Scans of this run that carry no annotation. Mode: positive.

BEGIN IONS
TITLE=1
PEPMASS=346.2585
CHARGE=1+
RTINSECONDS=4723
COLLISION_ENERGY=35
328.2458 100
297.2263 48
275.2987 47
329.0975 33
293.1795 22
253.2229 21
327.1618 21
304.7932 20
295.2365 15
211.0386 14
END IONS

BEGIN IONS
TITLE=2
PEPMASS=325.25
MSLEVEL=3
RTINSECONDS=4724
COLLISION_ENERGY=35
307.2950 100
247.2712 34
108.9594 10
136.9831 10
269.2232 9
209.2625 8
128.9536 6
250.9727 6
185.0163 6
155.0257 6
END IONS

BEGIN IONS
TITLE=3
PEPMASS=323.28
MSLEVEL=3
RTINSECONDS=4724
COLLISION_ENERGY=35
305.2070 100
157.0384 33
247.2306 32
239.3000 27
183.1474 27
106.9871 25
266.9879 18
141.0700 18
135.3724 16
196.9689 15
END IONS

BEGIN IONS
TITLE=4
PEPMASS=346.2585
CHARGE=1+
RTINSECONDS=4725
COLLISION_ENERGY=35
328.3350 100
329.1028 42
275.1667 35
310.2371 33
147.0698 24
293.3364 24
311.0347 22
190.9629 18
235.2002 12
169.1639 12
END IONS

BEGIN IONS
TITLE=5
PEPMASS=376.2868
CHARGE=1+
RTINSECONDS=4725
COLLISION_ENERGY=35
341.3962 100
358.9816 91
358.1214 69
253.9429 38
313.0986 27
327.0106 24
352.6926 23
333.1198 20
306.2755 18
330.8631 17
END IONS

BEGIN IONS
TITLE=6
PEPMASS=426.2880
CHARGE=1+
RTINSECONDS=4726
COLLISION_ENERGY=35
408.1268 100
409.3786 37
383.2496 33
390.2783 30
367.8805 30
385.2774 20
357.6580 17
274.0799 16
281.0589 12
383.9167 9
END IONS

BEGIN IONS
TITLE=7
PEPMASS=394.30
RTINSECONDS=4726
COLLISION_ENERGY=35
301.3210 100
377.3507 84
331.0407 63
278.2149 47
310.1632 41
235.1067 33
219.1540 25
359.1195 24
122.9988 24
141.0004 24
END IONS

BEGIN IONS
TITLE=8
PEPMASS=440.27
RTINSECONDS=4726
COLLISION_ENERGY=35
422.4304 100
293.3004 63
311.3668 49
276.1179 40
161.1530 30
365.2108 27
322.0228 21
END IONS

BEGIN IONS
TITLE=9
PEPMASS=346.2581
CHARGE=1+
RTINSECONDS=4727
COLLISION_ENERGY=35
235.2155 100
293.2892 94
239.2831 80
311.1766 76
329.3644 57
225.1447 50
181.1521 43
195.2427 42
166.8682 35
302.0770 32
END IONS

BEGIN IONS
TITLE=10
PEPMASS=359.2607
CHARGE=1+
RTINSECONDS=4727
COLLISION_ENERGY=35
341.3840 100
251.2150 23
265.2769 13
340.7206 10
END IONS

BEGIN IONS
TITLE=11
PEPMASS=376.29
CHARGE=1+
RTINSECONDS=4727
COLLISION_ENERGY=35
341.2820 100
291.0714 54
147.1508 45
300.2344 27
140.8656 23
358.1479 20
302.1699 19
359.2077 16
309.0973 16
286.7924 12
END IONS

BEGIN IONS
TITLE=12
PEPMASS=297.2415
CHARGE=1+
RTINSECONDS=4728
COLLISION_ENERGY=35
279.2568 100
239.1744 5
END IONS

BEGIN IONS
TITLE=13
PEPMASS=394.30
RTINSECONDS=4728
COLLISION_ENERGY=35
377.3035 100
376.1833 62
353.2686 37
345.2993 27
363.0886 26
155.2011 19
197.0107 17
341.3437 17
358.7903 15
334.2502 13
END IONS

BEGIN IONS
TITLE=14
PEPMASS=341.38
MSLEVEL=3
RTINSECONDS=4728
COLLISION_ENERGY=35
323.3154 100
251.4864 25
247.1478 21
187.0883 17
305.2247 10
233.2360 8
158.9859 6
245.3744 6
121.2356 5
149.2526 5
END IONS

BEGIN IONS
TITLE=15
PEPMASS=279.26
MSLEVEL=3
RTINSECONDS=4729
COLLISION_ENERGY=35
261.2765 100
243.1981 34
221.1617 30
169.0482 17
237.0813 14
223.1752 13
215.1064 11
203.3125 10
201.1914 9
182.9634 7
END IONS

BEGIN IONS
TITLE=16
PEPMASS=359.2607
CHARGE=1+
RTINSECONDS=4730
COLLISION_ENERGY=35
341.2800 100
251.2019 21
323.3353 11
265.2965 7
247.2416 4
END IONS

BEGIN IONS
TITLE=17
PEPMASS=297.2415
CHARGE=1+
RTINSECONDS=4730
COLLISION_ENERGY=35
279.1851 100
239.2205 6
197.0168 6
261.1489 4
END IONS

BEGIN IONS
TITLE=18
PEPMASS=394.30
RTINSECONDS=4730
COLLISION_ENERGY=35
377.1207 100
376.1959 100
341.3297 63
251.1595 41
337.3033 38
278.0062 37
353.2251 35
358.0574 29
381.0506 26
252.9511 24
END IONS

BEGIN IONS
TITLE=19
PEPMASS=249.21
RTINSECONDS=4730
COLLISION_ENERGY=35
172.9604 100
114.8652 21
230.9801 15
174.9433 9
193.2170 5
116.9215 4
END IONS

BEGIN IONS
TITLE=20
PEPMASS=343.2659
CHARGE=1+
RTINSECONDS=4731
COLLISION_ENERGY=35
326.2747 100
295.3516 5
313.1608 4
END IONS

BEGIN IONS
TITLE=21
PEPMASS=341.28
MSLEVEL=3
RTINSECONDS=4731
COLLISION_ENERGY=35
323.4045 100
251.3266 34
233.1674 26
247.1677 12
159.0251 9
305.4684 9
145.0882 8
270.8905 7
243.2209 6
167.1596 6
END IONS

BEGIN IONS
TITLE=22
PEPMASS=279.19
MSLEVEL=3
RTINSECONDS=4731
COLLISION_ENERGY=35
261.2921 100
95.0451 34
237.2242 29
147.0370 29
221.2916 26
182.8505 21
187.1012 18
243.2823 17
173.2281 16
109.0169 16
END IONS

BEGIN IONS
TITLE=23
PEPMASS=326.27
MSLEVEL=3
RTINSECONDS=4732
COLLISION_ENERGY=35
308.3557 100
249.8806 8
144.0808 8
247.9064 8
248.5493 6
183.0165 5
284.1576 5
250.4932 5
212.0437 4
158.2251 4
END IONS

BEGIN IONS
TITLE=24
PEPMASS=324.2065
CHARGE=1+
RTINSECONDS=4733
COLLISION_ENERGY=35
268.1272 100
END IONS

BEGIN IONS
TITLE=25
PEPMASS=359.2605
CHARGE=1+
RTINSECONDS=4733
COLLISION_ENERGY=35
341.3068 100
251.2543 20
265.2868 13
247.1844 7
END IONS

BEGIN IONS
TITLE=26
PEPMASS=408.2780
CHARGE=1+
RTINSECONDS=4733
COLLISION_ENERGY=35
390.3445 100
323.3398 25
355.3300 17
372.2542 11
373.0653 10
341.2413 9
367.2986 8
317.7624 7
279.3089 6
196.9868 5
END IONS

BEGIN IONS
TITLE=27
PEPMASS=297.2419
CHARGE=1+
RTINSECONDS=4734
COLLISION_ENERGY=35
279.1683 100
239.2718 10
243.2574 5
261.3040 5
197.0268 5
255.1744 4
END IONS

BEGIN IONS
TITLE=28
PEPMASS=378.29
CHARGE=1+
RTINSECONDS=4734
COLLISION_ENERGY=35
361.1097 100
360.1702 94
288.7735 27
337.1332 24
318.2133 22
354.7988 19
342.9107 19
252.1567 19
216.8361 17
279.1978 15
END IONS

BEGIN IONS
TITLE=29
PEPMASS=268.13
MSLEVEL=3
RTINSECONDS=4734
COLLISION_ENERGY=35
212.0697 100
252.1910 8
END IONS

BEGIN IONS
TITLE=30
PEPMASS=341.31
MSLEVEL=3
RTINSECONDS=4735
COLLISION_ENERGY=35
323.2938 100
251.3451 20
233.3246 15
247.4555 7
145.1351 7
123.0090 6
186.9787 5
159.0240 5
285.2220 5
END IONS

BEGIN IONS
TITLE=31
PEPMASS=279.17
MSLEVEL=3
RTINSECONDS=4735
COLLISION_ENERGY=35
261.2537 100
243.2393 62
221.2489 26
203.2009 19
145.1153 16
168.9532 14
237.2037 14
251.2076 14
84.7095 13
205.3084 12
END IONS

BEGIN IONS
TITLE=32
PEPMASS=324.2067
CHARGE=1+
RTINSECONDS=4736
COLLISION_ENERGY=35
268.1375 100
END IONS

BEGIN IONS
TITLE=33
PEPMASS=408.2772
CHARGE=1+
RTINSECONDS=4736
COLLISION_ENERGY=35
390.4274 100
323.3201 36
341.3643 19
391.2986 14
321.2112 14
354.8047 14
245.0792 11
197.1328 10
331.2142 9
312.1893 8
END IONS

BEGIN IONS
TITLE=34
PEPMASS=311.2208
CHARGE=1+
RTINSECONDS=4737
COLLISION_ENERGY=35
293.2303 100
275.1744 23
251.2917 5
END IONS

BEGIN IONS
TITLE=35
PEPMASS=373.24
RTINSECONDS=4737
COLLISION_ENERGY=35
355.2614 100
279.2072 38
229.1095 24
283.0120 16
281.2384 12
199.0887 12
169.0235 12
337.1476 9
173.0315 8
196.9921 8
END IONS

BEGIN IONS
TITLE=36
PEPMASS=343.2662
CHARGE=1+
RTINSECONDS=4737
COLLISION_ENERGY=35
326.2945 100
327.1780 11
END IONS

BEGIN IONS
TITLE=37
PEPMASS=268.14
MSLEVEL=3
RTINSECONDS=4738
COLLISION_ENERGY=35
212.0714 100
252.2654 7
END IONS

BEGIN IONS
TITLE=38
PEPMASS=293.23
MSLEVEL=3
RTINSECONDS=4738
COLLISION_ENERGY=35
275.3567 100
235.2089 40
209.2460 17
123.0076 13
251.2832 12
265.3673 11
165.4830 9
246.8820 8
206.2755 7
154.9431 6
END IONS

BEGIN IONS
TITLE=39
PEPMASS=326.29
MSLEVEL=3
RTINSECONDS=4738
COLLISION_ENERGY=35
308.2686 100
248.1762 56
226.1854 17
198.1189 15
94.9270 15
163.1989 13
240.1944 12
123.1577 12
196.9236 10
174.1184 10
END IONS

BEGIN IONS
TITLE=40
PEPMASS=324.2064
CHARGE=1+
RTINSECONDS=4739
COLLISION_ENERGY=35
268.1824 100
END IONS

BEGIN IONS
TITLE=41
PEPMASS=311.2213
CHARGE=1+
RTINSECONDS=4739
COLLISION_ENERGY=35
293.2248 100
275.1978 22
253.0331 18
211.0360 5
END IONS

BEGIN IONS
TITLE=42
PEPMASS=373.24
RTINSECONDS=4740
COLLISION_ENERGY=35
355.1480 100
279.2691 32
281.0775 25
265.1109 20
228.9619 10
210.9428 10
364.2838 8
327.0902 8
187.0743 7
271.0499 7
END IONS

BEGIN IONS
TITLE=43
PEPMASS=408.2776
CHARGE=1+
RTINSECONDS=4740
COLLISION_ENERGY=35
390.2127 100
391.0419 37
359.3893 12
259.2130 11
261.0912 9
322.3427 9
373.0681 8
257.3055 7
241.1291 7
335.0623 7
END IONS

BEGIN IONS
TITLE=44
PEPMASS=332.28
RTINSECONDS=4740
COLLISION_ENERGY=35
314.1440 100
315.0856 55
261.2467 42
191.1423 37
279.3224 37
301.1823 23
126.9303 18
126.0352 18
304.2344 17
192.8766 16
END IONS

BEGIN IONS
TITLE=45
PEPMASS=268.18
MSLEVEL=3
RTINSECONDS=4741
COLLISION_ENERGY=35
212.0318 100
252.1014 7
END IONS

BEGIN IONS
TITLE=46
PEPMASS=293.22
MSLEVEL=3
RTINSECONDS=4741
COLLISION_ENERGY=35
275.1270 100
233.0950 19
209.2136 16
113.0237 16
215.3948 14
175.0221 13
219.2181 13
108.1018 13
109.0001 12
181.2717 10
END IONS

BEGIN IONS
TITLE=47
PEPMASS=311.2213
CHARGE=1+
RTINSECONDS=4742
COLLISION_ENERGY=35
293.1782 100
275.2195 29
253.0772 5
264.9893 4
END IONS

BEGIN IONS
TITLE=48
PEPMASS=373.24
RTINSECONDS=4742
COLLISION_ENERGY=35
355.3746 100
354.6858 39
279.1530 32
281.2404 24
265.2534 19
327.0322 10
337.0640 8
364.3579 8
261.2714 8
121.0922 6
END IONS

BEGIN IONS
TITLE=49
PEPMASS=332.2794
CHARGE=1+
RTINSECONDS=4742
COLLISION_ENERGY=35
290.9257 100
314.1131 94
315.1138 55
282.9805 40
297.2234 35
300.7546 32
174.0916 27
126.9885 26
302.9710 21
279.3078 19
END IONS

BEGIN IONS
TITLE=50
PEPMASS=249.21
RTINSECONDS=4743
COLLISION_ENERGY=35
172.9824 100
116.8886 15
174.9680 12
231.1329 12
193.0707 5
100.8728 5
95.1326 5
203.1847 4
END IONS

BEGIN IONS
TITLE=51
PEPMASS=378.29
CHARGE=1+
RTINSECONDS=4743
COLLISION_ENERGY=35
361.0558 100
360.2137 53
343.3112 40
289.1977 31
320.7487 12
247.1100 10
125.1258 9
209.1781 9
146.8994 8
350.3454 8
END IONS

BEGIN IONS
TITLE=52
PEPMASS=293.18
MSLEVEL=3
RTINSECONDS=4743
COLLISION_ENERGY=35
275.2180 100
235.1883 45
228.9923 23
217.1211 17
165.1419 16
209.2702 12
193.2634 11
181.4256 11
233.4069 10
251.3049 10
END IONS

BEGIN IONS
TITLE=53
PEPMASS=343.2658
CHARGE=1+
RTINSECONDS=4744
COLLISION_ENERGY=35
325.2557 100
END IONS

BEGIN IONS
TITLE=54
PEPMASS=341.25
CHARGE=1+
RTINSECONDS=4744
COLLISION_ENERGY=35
323.2854 100
247.2056 4
END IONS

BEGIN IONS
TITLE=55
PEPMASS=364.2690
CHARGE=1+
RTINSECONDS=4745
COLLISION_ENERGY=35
347.1894 100
346.3176 94
305.0936 57
203.1010 37
152.8998 25
334.0836 23
251.2910 23
328.7478 23
189.0041 21
274.2258 18
END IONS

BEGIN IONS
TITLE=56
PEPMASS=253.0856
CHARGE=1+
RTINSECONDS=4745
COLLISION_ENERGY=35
150.9213 100
235.2644 59
225.1450 42
238.1688 21
207.0468 19
211.0741 16
193.1622 16
151.9902 11
217.0902 9
133.1449 8
END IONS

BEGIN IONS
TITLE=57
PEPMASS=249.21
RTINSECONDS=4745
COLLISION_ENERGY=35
172.9305 100
114.8541 23
174.8978 12
231.1219 12
END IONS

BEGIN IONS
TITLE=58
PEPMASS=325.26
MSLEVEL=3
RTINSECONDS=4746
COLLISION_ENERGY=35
307.2737 100
247.3407 48
183.1315 11
279.3533 10
225.2031 10
122.9651 10
154.9536 8
94.9673 8
197.0845 8
211.0823 7
END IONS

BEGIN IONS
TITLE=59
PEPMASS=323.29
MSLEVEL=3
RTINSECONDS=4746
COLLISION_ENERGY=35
305.3367 100
247.2521 44
149.0572 24
253.2118 23
245.2407 22
295.1873 20
287.3582 18
213.0121 17
267.2025 12
120.9751 12
END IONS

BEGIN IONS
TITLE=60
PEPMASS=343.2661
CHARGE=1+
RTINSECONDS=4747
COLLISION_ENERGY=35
325.2418 100
307.1588 4
END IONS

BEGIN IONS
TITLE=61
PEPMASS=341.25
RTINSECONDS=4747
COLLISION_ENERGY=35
323.3610 100
247.2393 7
END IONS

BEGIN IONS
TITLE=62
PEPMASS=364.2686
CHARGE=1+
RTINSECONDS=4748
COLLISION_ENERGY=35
347.0699 100
305.0536 72
346.1390 21
333.1441 15
314.7690 14
328.9873 13
211.0229 11
200.0652 10
328.1188 10
277.2770 8
END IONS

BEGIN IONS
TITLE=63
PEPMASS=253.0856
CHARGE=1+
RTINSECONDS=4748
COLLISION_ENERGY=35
235.1192 100
151.0303 89
225.1915 46
237.9140 24
179.0894 18
217.1571 18
211.1681 16
197.0620 13
195.1557 12
207.1014 10
END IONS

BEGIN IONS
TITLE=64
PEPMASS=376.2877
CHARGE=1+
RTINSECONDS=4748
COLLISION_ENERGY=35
341.1527 100
359.1570 53
327.1726 52
358.2259 44
151.0261 28
170.9079 24
265.2121 18
180.8638 17
199.0137 15
219.0861 12
END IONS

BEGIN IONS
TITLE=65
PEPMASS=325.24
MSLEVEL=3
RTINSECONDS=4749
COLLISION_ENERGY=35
307.2679 100
247.2580 60
269.2594 14
225.2261 13
197.0135 11
108.9899 9
211.1180 9
183.2545 9
128.8693 9
289.4949 8
END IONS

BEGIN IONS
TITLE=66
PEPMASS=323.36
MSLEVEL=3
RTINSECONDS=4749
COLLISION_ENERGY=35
305.2945 100
247.3071 28
245.3412 22
183.0265 15
169.0419 11
194.9703 10
299.4445 9
193.0836 9
185.1275 8
157.0239 7
END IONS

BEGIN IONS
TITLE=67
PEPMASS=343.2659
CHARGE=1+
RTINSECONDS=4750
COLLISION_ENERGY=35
325.3234 100
END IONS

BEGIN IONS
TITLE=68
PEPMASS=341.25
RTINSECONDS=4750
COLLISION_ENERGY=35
323.3257 100
END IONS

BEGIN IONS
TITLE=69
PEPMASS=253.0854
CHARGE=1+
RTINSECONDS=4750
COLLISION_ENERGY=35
150.9402 100
235.1338 88
225.2393 33
197.1104 32
238.0501 12
217.0444 9
183.0432 7
207.2070 7
169.0397 7
165.1184 6
END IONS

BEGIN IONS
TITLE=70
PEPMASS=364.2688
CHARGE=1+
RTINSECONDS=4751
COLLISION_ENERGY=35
346.1371 100
305.1343 46
347.2030 39
151.0213 21
137.0439 11
203.1899 9
189.2332 9
288.9253 9
297.2715 9
177.0335 9
END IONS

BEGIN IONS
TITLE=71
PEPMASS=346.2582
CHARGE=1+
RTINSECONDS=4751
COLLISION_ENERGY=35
328.2569 100
190.9173 44
311.1398 29
293.3300 25
315.3009 24
253.1859 21
279.0808 19
275.2759 17
326.3831 16
310.3522 15
END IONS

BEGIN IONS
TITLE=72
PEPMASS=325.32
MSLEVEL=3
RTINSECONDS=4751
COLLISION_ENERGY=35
307.3248 100
247.2651 42
171.1635 9
211.0443 9
169.1046 8
197.0486 7
137.0945 7
225.1093 7
121.0786 7
165.1155 7
END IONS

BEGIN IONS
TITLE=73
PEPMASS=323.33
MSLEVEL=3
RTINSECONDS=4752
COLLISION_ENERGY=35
305.1161 100
245.2263 48
183.0302 38
247.1846 38
239.4323 27
209.0769 24
295.2055 23
241.2885 19
277.1172 18
281.0660 18
END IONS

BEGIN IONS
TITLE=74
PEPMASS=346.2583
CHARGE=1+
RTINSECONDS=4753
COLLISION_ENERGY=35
328.1747 100
297.0185 69
329.0129 43
293.1559 38
191.2369 36
315.3566 35
311.0128 24
295.2421 22
309.2822 19
153.1888 19
END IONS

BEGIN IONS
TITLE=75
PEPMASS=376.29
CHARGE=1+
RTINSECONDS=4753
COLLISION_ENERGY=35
341.1614 100
145.0251 53
359.4299 35
151.1268 31
257.1055 27
227.1148 12
332.3829 10
168.9105 6
341.7674 5
END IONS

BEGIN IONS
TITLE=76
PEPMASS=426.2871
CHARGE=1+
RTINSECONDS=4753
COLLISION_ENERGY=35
408.2649 100
409.2715 24
391.2411 20
338.9633 12
304.8586 10
353.4063 9
337.3627 8
148.9949 7
411.2565 6
352.2510 6
END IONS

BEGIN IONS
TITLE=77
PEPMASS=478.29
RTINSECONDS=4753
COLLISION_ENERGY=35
337.3644 100
460.2337 6
END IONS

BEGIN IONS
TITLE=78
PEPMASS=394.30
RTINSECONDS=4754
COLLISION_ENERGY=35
376.6849 100
341.3157 67
353.0760 54
349.0277 26
359.1887 25
172.1645 16
323.0570 15
367.3615 14
254.2299 14
170.9290 13
END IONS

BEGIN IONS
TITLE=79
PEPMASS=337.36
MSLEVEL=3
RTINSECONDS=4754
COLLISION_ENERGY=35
147.2329 100
110.9550 99
263.3717 98
161.2330 75
175.1585 75
106.9804 70
189.2624 67
235.3972 59
135.1343 59
177.1152 54
END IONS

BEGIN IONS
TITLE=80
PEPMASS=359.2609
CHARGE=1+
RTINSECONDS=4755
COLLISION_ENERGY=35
341.2677 100
323.2574 18
251.0884 18
258.9495 8
315.1400 7
213.1248 6
143.1027 6
208.9864 6
328.3037 5
266.0948 5
END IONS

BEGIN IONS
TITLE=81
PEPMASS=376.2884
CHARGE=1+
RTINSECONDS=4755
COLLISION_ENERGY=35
341.2612 100
359.2359 75
150.8810 51
326.9445 27
345.1962 22
357.8540 22
132.9652 14
129.0028 12
197.1499 10
309.1426 9
END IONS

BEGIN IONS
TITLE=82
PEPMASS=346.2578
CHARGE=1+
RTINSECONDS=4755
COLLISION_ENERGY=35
328.6628 100
293.1820 86
191.1268 76
275.0726 55
315.0801 44
297.2973 42
227.1542 41
279.2270 36
235.0500 34
209.0789 32
END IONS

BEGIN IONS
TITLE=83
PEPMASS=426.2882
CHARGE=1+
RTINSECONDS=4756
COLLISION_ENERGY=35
408.3155 100
409.4507 12
360.9269 11
351.2178 11
390.1524 11
370.2461 10
264.1117 9
340.0878 8
366.4059 8
354.2783 7
END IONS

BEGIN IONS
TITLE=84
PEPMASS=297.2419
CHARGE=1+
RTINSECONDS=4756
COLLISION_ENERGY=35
279.1661 100
261.2469 8
197.0306 5
END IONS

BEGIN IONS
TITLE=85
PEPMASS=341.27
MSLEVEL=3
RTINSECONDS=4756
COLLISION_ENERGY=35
323.3712 100
251.2875 21
247.1784 18
135.1604 10
257.3808 10
233.2786 9
269.2407 7
281.2213 7
205.3571 5
END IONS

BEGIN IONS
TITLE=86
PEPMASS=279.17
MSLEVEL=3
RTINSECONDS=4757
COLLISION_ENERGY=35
261.1776 100
221.1164 37
243.2753 34
237.2113 25
183.0468 17
167.3052 14
217.2148 13
155.0171 12
203.1060 12
235.2401 11
END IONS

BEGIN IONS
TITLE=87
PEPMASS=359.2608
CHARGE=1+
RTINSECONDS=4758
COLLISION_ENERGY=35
341.2716 100
265.2562 10
251.2522 7
END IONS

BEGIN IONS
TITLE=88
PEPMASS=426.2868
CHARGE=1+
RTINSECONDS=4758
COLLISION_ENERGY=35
408.1920 100
281.2231 24
357.0663 20
391.1011 20
379.9685 19
411.2331 14
418.0283 13
254.0992 13
395.2903 12
237.9909 9
END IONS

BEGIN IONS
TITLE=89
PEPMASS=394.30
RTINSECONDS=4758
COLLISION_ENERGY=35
243.2599 100
377.3873 78
376.2457 67
239.9323 50
345.0958 45
375.3309 41
359.7144 31
353.1834 27
341.4161 25
327.2515 23
END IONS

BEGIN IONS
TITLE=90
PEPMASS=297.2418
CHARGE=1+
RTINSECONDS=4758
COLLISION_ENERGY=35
279.1859 100
239.0306 6
261.2127 5
END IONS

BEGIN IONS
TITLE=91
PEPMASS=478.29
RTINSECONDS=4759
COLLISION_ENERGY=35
337.2906 100
460.1736 13
END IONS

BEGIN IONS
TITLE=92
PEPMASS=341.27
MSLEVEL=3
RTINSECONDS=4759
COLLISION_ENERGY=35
323.2905 100
241.0799 14
250.9307 13
172.9079 10
247.1842 8
271.3163 8
151.1833 8
295.6050 8
144.9385 7
233.1940 6
END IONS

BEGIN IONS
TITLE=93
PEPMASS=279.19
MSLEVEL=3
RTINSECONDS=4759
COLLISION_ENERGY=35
261.2557 100
243.1799 52
221.1475 41
183.0160 26
122.9758 25
118.7641 25
237.3292 25
187.2466 18
188.9908 13
251.2561 13
END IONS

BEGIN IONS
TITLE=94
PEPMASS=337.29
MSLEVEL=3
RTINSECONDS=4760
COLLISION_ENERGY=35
175.1035 100
119.0241 54
163.0804 51
134.9374 45
133.0804 39
245.4512 36
146.8248 34
168.6966 31
263.3389 27
191.3606 22
END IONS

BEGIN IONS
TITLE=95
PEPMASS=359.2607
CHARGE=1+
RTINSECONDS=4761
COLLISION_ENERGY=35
341.2710 100
251.2848 20
265.2374 13
323.0981 6
END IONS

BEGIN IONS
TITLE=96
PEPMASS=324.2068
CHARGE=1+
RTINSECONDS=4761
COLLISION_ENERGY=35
268.1244 100
END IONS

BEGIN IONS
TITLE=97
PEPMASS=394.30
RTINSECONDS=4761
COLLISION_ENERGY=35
341.3313 100
376.4424 84
377.2272 32
307.0606 29
312.1917 26
378.8654 25
363.2472 24
323.1146 24
333.8925 18
271.1919 17
END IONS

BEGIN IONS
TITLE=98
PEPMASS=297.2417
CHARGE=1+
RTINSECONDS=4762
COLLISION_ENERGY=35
279.2580 100
239.1401 5
281.3005 4
END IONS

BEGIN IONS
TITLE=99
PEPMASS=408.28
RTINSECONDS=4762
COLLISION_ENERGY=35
390.3181 100
341.4220 38
389.2347 31
391.1478 31
384.7462 14
225.2507 13
279.7469 10
185.1039 10
268.3034 10
241.2419 7
END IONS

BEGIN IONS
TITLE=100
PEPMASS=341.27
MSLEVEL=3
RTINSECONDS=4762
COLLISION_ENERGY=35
323.3261 100
251.2966 30
172.9316 26
259.1215 14
157.0415 13
130.8136 10
203.2687 10
287.2909 9
183.1355 9
267.1829 9
END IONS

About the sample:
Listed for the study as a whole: food metagenome, blank sample
Instrument: LTQ-FT (Thermo Fisher Scientific)
Sample: food: Yogurt; organism: food metagenome
Data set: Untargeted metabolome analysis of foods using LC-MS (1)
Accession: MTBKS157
